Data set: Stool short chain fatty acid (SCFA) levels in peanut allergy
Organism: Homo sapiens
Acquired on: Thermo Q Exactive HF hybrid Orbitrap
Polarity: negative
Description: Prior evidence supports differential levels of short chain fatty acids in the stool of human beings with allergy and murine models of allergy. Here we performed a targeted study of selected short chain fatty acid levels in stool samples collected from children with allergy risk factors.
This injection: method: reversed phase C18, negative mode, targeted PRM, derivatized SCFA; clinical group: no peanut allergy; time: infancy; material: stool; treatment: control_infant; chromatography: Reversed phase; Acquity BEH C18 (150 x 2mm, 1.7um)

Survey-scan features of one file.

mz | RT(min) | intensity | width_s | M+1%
204.9888 | 8.18 | 2.3e4 | 7 | -
420.8414 | 8.19 | 1.9e4 | 61 | -
242.9895 | 8.20 | 2.7e4 | 4 | -
439.8884 | 8.20 | 2.6e4 | 1 | -
200.9975 | 8.20 | 1.8e4 | 4 | -
475.2676 | 8.20 | 2.9e4 | 2 | -
251.0147 | 8.20 | 1.8e4 | 3 | -
188.8870 | 8.20 | 1.5e4 | 10 | -
290.0758 | 8.20 | 1.2e4 | 2 | -
198.9994 | 8.21 | 3.3e4 | 39 | -
458.1431 | 8.21 | 2.7e4 | 2 | -
235.8623 | 8.21 | 2.3e4 | 2 | -
176.8165 | 8.21 | 2.1e4 | 9 | -
165.8935 | 8.21 | 1.5e4 | 43 | -
237.9245 | 8.21 | 1.4e4 | 26 | -
163.9405 | 8.21 | 1.1e4 | 60 | -
366.0863 | 8.21 | 1.1e4 | 1 | -
443.2573 | 8.21 | 2.0e4 | 2 | -
159.9808 | 8.21 | 1.3e4 | 2 | -
159.8930 | 8.21 | 1.3e4 | 60 | -
277.9949 | 8.21 | 1.2e4 | 4 | -
199.0019 | 8.21 | 1.0e4 | 41 | -
160.8918 | 8.22 | 1.7e4 | 12 | -
282.9536 | 8.22 | 1.4e4 | 4 | -
396.8912 | 8.22 | 1.1e4 | 58 | -
155.8732 | 8.22 | 1.1e4 | 59 | -
216.9368 | 8.22 | 8.7e3 | 56 | -
153.9323 | 8.22 | 1.6e4 | 27 | -
236.7586 | 8.22 | 1.1e4 | 4 | -
272.8990 | 8.22 | 9.4e3 | 45 | -
230.9084 | 8.22 | 8.1e3 | 2 | -
333.9382 | 8.22 | 7.0e3 | 15 | -
382.9982 | 8.22 | 6.8e3 | 2 | -
308.9163 | 8.23 | 9.9e3 | 58 | -
196.9464 | 8.23 | 9.6e3 | 54 | -
151.0391 | 8.23 | 9.3e3 | 24 | -
155.9305 | 8.23 | 8.2e3 | 2 | -
184.8950 | 8.23 | 6.3e3 | 7 | -
164.9280 | 8.23 | 1.3e4 | 2 | -
166.0137 | 8.23 | 1.3e4 | 61 | -
187.8881 | 8.23 | 1.3e4 | 53 | -
166.9260 | 8.23 | 1.2e4 | 61 | -
181.0110 | 8.23 | 9.0e3 | 2 | -
181.0087 | 8.23 | 7.4e3 | 38 | -
377.0443 | 8.23 | 6.4e3 | 2 | -
199.8990 | 8.24 | 1.7e4 | 60 | -
405.0006 | 8.24 | 7.4e3 | 16 | -
215.0165 | 8.24 | 6.4e3 | 1 | -
310.1602 | 8.24 | 6.3e3 | 3 | -
213.8728 | 8.24 | 5.8e3 | 3 | -
228.9633 | 8.24 | 7.4e3 | 33 | -
310.9962 | 8.24 | 7.2e3 | 2 | -
195.9240 | 8.24 | 6.2e3 | 4 | -
219.0082 | 8.24 | 9.7e3 | 58 | -
275.9061 | 8.24 | 8.4e3 | 15 | -
200.9190 | 8.24 | 7.6e3 | 33 | -
241.8823 | 8.25 | 2.1e4 | 61 | -
234.1579 | 8.25 | 9.1e3 | 56 | -
162.9980 | 8.25 | 7.9e3 | 34 | -
279.9547 | 8.25 | 1.4e4 | 60 | -
220.9840 | 8.25 | 7.1e3 | 14 | -
227.0108 | 8.26 | 6.6e3 | 4 | -
195.0244 | 8.26 | 6.8e3 | 12 | -
188.9325 | 8.26 | 6.2e3 | 12 | -
261.8924 | 8.27 | 1.2e4 | 33 | -
352.8721 | 8.27 | 7.4e3 | 4 | -
339.9087 | 8.27 | 6.9e3 | 4 | -
259.8560 | 8.27 | 6.7e3 | 2 | -
251.0511 | 8.27 | 6.7e3 | 3 | -
175.0179 | 8.28 | 5.9e3 | 3 | -
305.9178 | 8.28 | 6.6e3 | 5 | -
217.0125 | 8.28 | 5.8e3 | 9 | -
332.9979 | 8.28 | 5.6e3 | 3 | -
325.0942 | 8.29 | 1.8e4 | 3 | -
170.9866 | 8.29 | 1.3e4 | 4 | -
171.0654 | 8.29 | 7.6e3 | 6 | -
226.8998 | 8.29 | 7.6e3 | 2 | -
226.9272 | 8.29 | 6.7e3 | 2 | -
255.0061 | 8.29 | 6.6e3 | 2 | -
379.0038 | 8.29 | 6.4e3 | 7 | -
314.8507 | 8.29 | 6.1e3 | 3 | -
228.1602 | 8.29 | 3.0e4 | 4 | -
267.8480 | 8.29 | 2.1e4 | 60 | -
280.0939 | 8.29 | 1.5e4 | 4 | -
299.0264 | 8.29 | 1.4e4 | 3 | -
187.8729 | 8.29 | 8.3e3 | 44 | -
214.0481 | 8.29 | 5.7e3 | 3 | -
178.9930 | 8.30 | 1.2e4 | 60 | -
481.0131 | 8.30 | 5.7e3 | 7 | -
259.8162 | 8.30 | 1.4e4 | 59 | -
263.0149 | 8.30 | 7.8e3 | 12 | -
433.8715 | 8.30 | 7.6e3 | 22 | -
294.1097 | 8.30 | 7.5e3 | 3 | -
155.9305 | 8.30 | 6.9e3 | 2 | -
222.9833 | 8.30 | 6.3e3 | 3 | -
488.8289 | 8.30 | 6.2e3 | 9 | -
265.8510 | 8.31 | 3.0e4 | 61 | -
224.9953 | 8.31 | 1.9e4 | 33 | -
286.9123 | 8.31 | 7.1e3 | 12 | -
273.0004 | 8.31 | 6.8e3 | 8 | -
164.9280 | 8.31 | 1.0e4 | 3 | -
249.9637 | 8.31 | 7.0e3 | 4 | -
375.8780 | 8.31 | 1.0e4 | 56 | -
307.1413 | 8.31 | 7.3e3 | 2 | -
339.1135 | 8.32 | 8.5e3 | 2 | -
154.9178 | 8.32 | 6.7e3 | 10 | -
318.8749 | 8.32 | 6.3e3 | 4 | -
222.8989 | 8.32 | 6.2e3 | 4 | -
176.9513 | 8.32 | 8.4e3 | 53 | -
186.9288 | 8.32 | 6.7e3 | 12 | -
325.9012 | 8.32 | 6.6e3 | 7 | -
354.9835 | 8.32 | 5.7e3 | 2 | -
253.9550 | 8.33 | 2.2e4 | 62 | -
207.0246 | 8.33 | 9.9e3 | 42 | -
219.8622 | 8.33 | 9.1e3 | 57 | -
288.9366 | 8.33 | 6.0e3 | 5 | -
190.9930 | 8.33 | 1.2e4 | 5 | -
259.8559 | 8.33 | 6.7e3 | 3 | -
333.8982 | 8.33 | 6.7e3 | 15 | -
195.8103 | 8.34 | 2.4e4 | 61 | -
172.8294 | 8.34 | 9.7e3 | 58 | -
213.1128 | 8.34 | 7.8e3 | 8 | -
230.9087 | 8.34 | 7.3e3 | 8 | -
393.0195 | 8.34 | 6.4e3 | 7 | -
180.8989 | 8.34 | 8.9e3 | 55 | -
329.0431 | 8.34 | 6.6e3 | 3 | -
186.9817 | 8.34 | 5.7e3 | 6 | -
343.8672 | 8.35 | 1.3e4 | 60 | -
186.8874 | 8.35 | 6.3e3 | 13 | -
411.0102 | 8.35 | 6.3e3 | 3 | -
201.9319 | 8.35 | 8.8e3 | 46 | -
181.0111 | 8.35 | 6.6e3 | 10 | -
242.0136 | 8.35 | 5.6e3 | 4 | -
262.9117 | 8.36 | 2.5e4 | 62 | -
327.9740 | 8.36 | 1.3e4 | 60 | -
187.9412 | 8.36 | 8.2e3 | 17 | -
279.0098 | 8.36 | 7.1e3 | 8 | -
399.9200 | 8.36 | 5.8e3 | 3 | -
230.9887 | 8.36 | 5.6e3 | 2 | -
196.9213 | 8.37 | 1.9e4 | 60 | -
418.1082 | 8.37 | 7.3e3 | 2 | -
295.0009 | 8.37 | 6.7e3 | 2 | -
154.9273 | 8.37 | 6.5e3 | 10 | -
351.0287 | 8.37 | 6.4e3 | 3 | -
332.9221 | 8.37 | 5.9e3 | 2 | -
201.1127 | 8.38 | 1.5e4 | 14 | -
198.9222 | 8.38 | 1.2e4 | 12 | -
174.9965 | 8.38 | 9.9e3 | 22 | -
227.0109 | 8.38 | 8.1e3 | 7 | -
226.9001 | 8.38 | 7.5e3 | 7 | -
355.0034 | 8.38 | 6.2e3 | 5 | -
327.0474 | 8.38 | 5.9e3 | 9 | -
155.9306 | 8.38 | 5.9e3 | 5 | -
315.1915 | 8.38 | 9.9e3 | 3 | -
352.1746 | 8.38 | 8.2e3 | 3 | -
171.0655 | 8.38 | 7.1e3 | 2 | -
310.9963 | 8.39 | 6.4e3 | 7 | -
175.0180 | 8.39 | 6.0e3 | 5 | -
235.8609 | 8.39 | 2.2e4 | 11 | -
239.0922 | 8.39 | 2.0e4 | 13 | -
170.9866 | 8.39 | 1.1e4 | 6 | -
207.8775 | 8.39 | 8.0e3 | 15 | -
293.0256 | 8.39 | 7.3e3 | 7 | -
385.9761 | 8.39 | 7.2e3 | 2 | -
222.9833 | 8.39 | 6.1e3 | 3 | -
294.0733 | 8.40 | 2.7e4 | 3 | -
389.0064 | 8.40 | 6.9e3 | 4 | -
160.8411 | 8.40 | 1.0e4 | 60 | -
174.9980 | 8.40 | 9.9e3 | 5 | -
184.8951 | 8.40 | 6.0e3 | 5 | -
222.9108 | 8.41 | 6.5e3 | 5 | -
164.9961 | 8.41 | 6.5e3 | 9 | -
238.0467 | 8.42 | 1.7e4 | 6 | -
197.0754 | 8.42 | 1.2e4 | 55 | -
194.0565 | 8.42 | 8.3e3 | 19 | -
325.9012 | 8.42 | 6.2e3 | 5 | -
236.7587 | 8.43 | 6.8e3 | 5 | -
424.8184 | 8.43 | 6.7e3 | 16 | -
243.0090 | 8.43 | 5.8e3 | 2 | -
388.1709 | 8.43 | 1.3e4 | 4 | -
214.0482 | 8.44 | 7.2e3 | 4 | -
369.0192 | 8.44 | 7.1e3 | 3 | -
267.0262 | 8.44 | 7.0e3 | 13 | -
297.0167 | 8.44 | 6.3e3 | 2 | -
352.0787 | 8.45 | 1.8e4 | 3 | -
339.9086 | 8.45 | 9.4e3 | 11 | -
226.9003 | 8.45 | 7.8e3 | 12 | -
317.0429 | 8.45 | 7.3e3 | 7 | -
435.9718 | 8.45 | 1.9e4 | 3 | -
433.9742 | 8.45 | 1.8e4 | 3 | -
491.0272 | 8.45 | 1.1e4 | 3 | -
437.9693 | 8.45 | 8.2e3 | 2 | -
267.0062 | 8.45 | 6.9e3 | 3 | -
154.9273 | 8.45 | 6.5e3 | 2 | -
414.0921 | 8.45 | 3.3e4 | 3 | -
418.0351 | 8.45 | 3.2e4 | 3 | -
446.0297 | 8.45 | 1.7e4 | 3 | -
273.9184 | 8.45 | 1.5e4 | 60 | -
396.9892 | 8.45 | 1.2e4 | 3 | -
398.9876 | 8.45 | 1.1e4 | 3 | -
